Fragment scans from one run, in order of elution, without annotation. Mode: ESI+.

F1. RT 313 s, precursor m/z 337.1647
86.0970 26
105.0701 16
109.0651 15
109.1014 18
157.1012 14
283.1330 15
301.1442 26
319.1172 14
319.1548 30
337.1630 100

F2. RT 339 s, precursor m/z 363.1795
81.0705 6
86.0970 6
95.0861 6
105.0704 6
107.0858 6
173.0812 7
229.1222 10
303.1596 6
345.1699 13
363.1787 100

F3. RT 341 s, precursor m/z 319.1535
93.0704 17
95.0496 20
105.0704 19
107.0858 21
119.0857 17
217.0861 23
259.1324 23
277.1433 27
301.1443 29
319.1527 100

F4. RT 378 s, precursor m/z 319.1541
81.0704 17
86.0970 22
95.0496 18
105.0702 18
119.0856 18
146.1177 21
161.0962 17
277.1438 16
301.1446 24
319.1525 100

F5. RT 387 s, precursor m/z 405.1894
79.0549 9
81.0706 11
93.0703 11
95.0496 9
95.0861 10
105.0703 12
107.0860 8
109.0652 8
387.1809 11
405.1885 100

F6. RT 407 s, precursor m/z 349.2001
81.0705 17
93.0704 14
105.0702 17
109.0652 19
121.1014 15
215.1427 14
303.1596 14
331.1535 15
331.1902 14
349.1993 100

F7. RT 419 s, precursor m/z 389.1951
79.0548 10
81.0706 10
93.0704 11
105.0702 13
107.0857 9
109.0651 9
119.0858 9
147.0804 9
371.1847 9
389.1936 100

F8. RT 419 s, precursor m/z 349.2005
81.0705 24
93.0704 33
109.0652 23
121.1013 37
149.0962 36
163.0755 23
167.1067 100
313.1798 24
331.1909 30
349.1994 99

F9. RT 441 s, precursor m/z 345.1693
81.0705 10
105.0705 9
165.0547 9
173.0963 9
281.1536 11
285.1487 9
299.1640 9
309.1476 12
327.1591 18
345.1678 100

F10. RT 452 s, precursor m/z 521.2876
81.0704 82
93.0703 79
95.0861 81
105.0702 72
109.1015 69
119.0857 100
131.0857 69
133.1013 77
147.0805 65
201.0681 67

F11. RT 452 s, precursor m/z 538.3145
87.0446 36
95.0860 39
119.0859 44
147.0804 36
155.0708 40
189.0912 31
201.0674 34
279.0991 33
431.2814 39
538.3112 100

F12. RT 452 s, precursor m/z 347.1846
81.0707 11
93.0704 11
95.0496 10
105.0704 11
109.0651 10
119.0859 10
131.0857 10
311.1643 13
329.1747 18
347.1834 100

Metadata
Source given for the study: environmental samples
Mass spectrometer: Q Exactive
Study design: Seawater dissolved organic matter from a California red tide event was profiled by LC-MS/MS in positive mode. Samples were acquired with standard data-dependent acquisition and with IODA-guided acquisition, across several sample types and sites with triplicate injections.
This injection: method: DDA acquisition, positive mode; material: seawater dissolved organic matter
Data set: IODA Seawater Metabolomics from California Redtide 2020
